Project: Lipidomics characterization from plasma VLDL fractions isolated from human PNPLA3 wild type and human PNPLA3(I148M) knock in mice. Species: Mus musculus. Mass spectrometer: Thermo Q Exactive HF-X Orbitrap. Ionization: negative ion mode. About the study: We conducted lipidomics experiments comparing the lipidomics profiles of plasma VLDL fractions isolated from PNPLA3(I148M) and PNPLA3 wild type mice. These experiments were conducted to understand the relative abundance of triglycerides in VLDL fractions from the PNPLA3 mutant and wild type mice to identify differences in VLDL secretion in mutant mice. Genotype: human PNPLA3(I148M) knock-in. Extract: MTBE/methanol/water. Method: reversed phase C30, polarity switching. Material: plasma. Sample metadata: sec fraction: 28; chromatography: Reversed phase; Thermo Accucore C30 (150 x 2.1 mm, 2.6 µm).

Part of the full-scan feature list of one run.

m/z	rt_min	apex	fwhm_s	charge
536.8645	8.38	2.3e5	7	-
538.8613	8.38	2.1e5	10	1
534.9317	8.38	1.9e5	9	-
568.8931	8.38	1.8e5	11	-
283.2649	8.38	1.6e5	5	-
624.8591	8.38	1.5e5	15	-
844.9487	8.38	1.5e5	6	-
582.9091	8.38	1.4e5	12	-
446.9065	8.38	1.3e5	37	-
466.9449	8.38	1.2e5	9	-
492.8564	8.38	1.1e5	11	-
253.1449	8.38	1.0e5	10	-
548.9484	8.38	9.3e4	15	-
372.1277	8.38	8.6e4	31	-
632.8834	8.38	8.4e4	26	-
770.9619	8.38	7.8e4	12	-
538.9266	8.40	2.6e5	10	-
550.8806	8.40	2.5e5	8	-
554.9389	8.40	9.2e4	26	-
534.8673	8.40	9.0e4	5	-
460.8921	8.40	8.9e4	9	-
248.8965	8.41	3.9e5	8	-
550.9454	8.41	1.7e5	12	-
359.1082	8.41	9.6e4	74	-
267.0680	8.41	9.6e4	9	-
508.8937	8.41	9.4e4	30	-
621.8682	8.41	9.0e4	12	-
331.9731	8.42	1.0e5	23	-
576.8830	8.42	1.0e5	34	-
249.0144	8.44	7.9e4	10	-
743.5957	8.47	9.1e4	21	-
514.8939	8.50	9.8e4	48	-
353.9549	8.53	8.1e4	9	-
212.8818	8.54	1.6e5	13	-
838.9484	8.54	8.5e4	26	-
225.9082	8.54	8.4e4	9	-
210.8839	8.56	2.3e5	7	-
605.4075	8.56	2.1e5	5	-
285.9097	8.56	8.7e4	6	-
248.7308	8.62	1.3e5	22	-
424.8887	8.63	1.0e5	17	-
224.9957	8.65	1.1e5	32	-
250.9806	8.66	9.6e4	70	-
249.1200	8.66	8.9e4	8	-
244.1139	8.73	8.0e4	63	-
248.9377	8.76	1.3e5	5	-
610.8427	8.76	8.5e4	16	-
224.9914	8.78	1.4e5	31	-
212.8819	8.78	7.9e4	6	-
804.5083	8.81	1.8e5	6	-
210.8838	8.81	1.5e5	7	-
236.9298	8.81	1.2e5	63	-
253.1448	8.81	8.4e4	9	-
396.8916	8.82	1.0e5	16	-
249.0019	8.84	2.3e5	11	-
249.9639	8.84	8.8e4	6	-
212.9106	8.85	1.6e5	12	-
624.4257	8.87	2.0e5	11	1
514.8940	8.94	9.6e4	37	-
248.7300	8.99	1.2e5	9	-
294.9540	9.02	8.1e4	12	-
762.5371	9.08	2.6e5	7	1
210.8840	9.14	1.9e5	6	-
369.8786	9.14	1.2e5	45	-
224.9913	9.15	1.3e5	31	-
212.8817	9.15	1.1e5	13	-
424.8888	9.15	1.0e5	8	-
536.8643	9.16	9.5e4	53	-
582.9088	9.23	9.9e4	35	-
262.9897	9.28	8.7e4	10	-
267.0680	9.30	9.3e4	15	-
294.9539	9.33	9.2e4	4	-
452.9234	9.36	1.2e5	37	-
346.9976	9.40	1.2e5	44	-
325.1846	9.40	9.9e4	15	-
201.0989	9.40	9.3e4	59	-
838.9485	9.42	9.2e4	46	-
376.0681	9.42	9.1e4	23	-
640.8106	9.42	8.8e4	29	-
472.9362	9.43	8.0e4	28	-
248.9449	9.45	3.1e5	69	-
249.0509	9.46	3.2e5	6	-
552.9429	9.46	8.8e4	49	-
208.0726	9.46	8.2e4	68	-
249.1169	9.48	1.1e5	121	-
331.9731	9.49	1.3e5	66	-
359.1081	9.51	7.8e4	6	-
357.0643	9.54	7.9e4	10	-
579.3913	9.55	2.8e5	8	1
357.1167	9.57	7.9e4	13	-
267.0680	9.57	7.8e4	9	-
250.9807	9.61	9.2e4	86	-
210.8839	9.62	1.7e5	10	-
314.9094	9.64	2.2e5	30	-
236.9298	9.64	1.1e5	18	-
750.5362	9.68	9.8e4	6	-
224.9889	9.70	1.3e5	18	-
574.4526	9.70	8.6e4	7	-
367.1354	9.70	8.0e4	19	-
372.1140	9.74	8.5e4	44	-
550.9453	9.74	8.2e4	23	-
212.9107	9.77	2.4e5	4	-
243.0605	9.80	8.1e4	26	-
384.9486	9.83	8.0e4	36	-
248.9367	9.85	1.3e5	13	-
249.1192	9.85	1.1e5	34	-
610.8429	9.85	9.3e4	14	-
311.1692	9.85	8.9e4	52	-
472.9362	9.85	8.1e4	17	-
296.9821	9.92	3.3e5	181	-
249.0020	9.92	2.9e5	12	-
248.7305	9.92	1.3e5	18	-
500.9066	9.92	8.4e4	39	-
248.8959	9.95	3.2e5	9	-
761.5466	9.95	9.7e4	5	-
658.8197	9.95	8.0e4	22	-
814.6023	9.98	7.9e4	16	-
353.9548	10.01	8.9e4	12	-
726.6461	10.02	9.2e4	41	-
250.1607	10.04	9.4e4	55	-
424.8886	10.04	9.0e4	19	-
233.9311	10.10	2.3e5	9	-
249.0098	10.10	1.8e5	6	-
247.7947	10.11	9.8e4	80	-
248.9410	10.13	3.1e5	6	-
236.9298	10.13	1.0e5	21	-
452.9234	10.13	9.9e4	41	-
210.8838	10.16	1.6e5	9	-
249.9640	10.17	9.2e4	6	-
466.9446	10.17	9.0e4	6	-
610.8430	10.17	7.8e4	7	-
248.8294	10.20	1.2e5	69	-
248.9387	10.21	3.2e5	7	-
212.9106	10.23	2.3e5	4	-
224.9874	10.23	1.4e5	44	-
922.5616	10.23	8.9e4	7	-
701.5857	10.24	2.9e5	37	1
849.5495	10.24	1.0e5	9	-
249.1186	10.24	8.9e4	4	-
790.5672	10.27	9.0e4	4	-
250.1607	10.29	9.7e4	15	-
719.5364	10.30	2.9e5	8	1
325.1845	10.30	1.1e5	26	-
582.9092	10.30	8.8e4	25	-
249.2142	10.32	9.9e4	15	-
357.1163	10.32	8.1e4	15	-
248.9409	10.36	3.2e5	57	-
823.5340	10.36	1.1e5	10	-
249.9633	10.39	9.2e4	8	-
248.9450	10.41	2.6e5	30	-
822.5306	10.41	1.5e5	10	-
236.9298	10.41	8.5e4	9	-
242.1766	10.42	8.7e4	73	-
816.5409	10.44	8.7e4	8	-
857.5183	10.45	9.4e4	5	-
735.5825	10.45	8.1e4	12	-
310.9313	10.48	2.2e5	20	-
658.8197	10.52	8.5e4	17	-
749.5468	10.54	1.3e5	8	-
249.9638	10.54	1.1e5	15	-
590.8980	10.54	8.9e4	8	-
769.5729	10.55	1.4e5	17	-
249.2143	10.55	1.0e5	11	-
500.9069	10.55	7.9e4	19	-
350.8678	10.57	3.7e5	4	-
562.8749	10.57	3.4e5	4	-
233.9308	10.57	2.9e5	4	-
210.8839	10.57	2.7e5	8	-
207.9309	10.57	2.4e5	5	-
224.9882	10.57	1.5e5	18	-
813.5392	10.57	9.1e4	8	-
314.9092	10.58	1.9e5	4	-
248.8310	10.58	9.1e4	7	-
250.1605	10.58	8.9e4	58	-
610.8429	10.58	8.4e4	26	-
396.8918	10.61	1.1e5	18	-
602.8545	10.61	8.2e4	5	-
443.1517	10.61	7.8e4	14	-
378.9189	10.67	1.8e5	33	-
248.8271	10.70	1.0e5	45	-
248.9368	10.71	1.6e5	12	-
452.9234	10.71	1.0e5	31	-
369.8789	10.73	1.0e5	9	-
325.1844	10.73	7.9e4	37	-
727.6011	10.76	9.6e4	13	-
311.1693	10.76	8.6e4	50	-
249.1173	10.77	1.0e5	59	-
798.5303	10.79	1.1e5	10	1
224.9840	10.80	1.3e5	24	-
588.4680	10.80	9.1e4	6	-
726.6460	10.82	8.5e4	43	-
248.7293	10.85	1.3e5	10	-
249.2142	10.85	1.0e5	14	-
346.9973	10.85	1.0e5	14	-
306.1062	10.88	3.1e5	262	-
248.9495	10.88	2.9e5	31	-
760.4934	10.88	1.3e5	6	-
500.9064	10.89	8.2e4	16	-
249.0074	10.92	3.1e5	19	-
838.9491	10.92	1.1e5	96	-
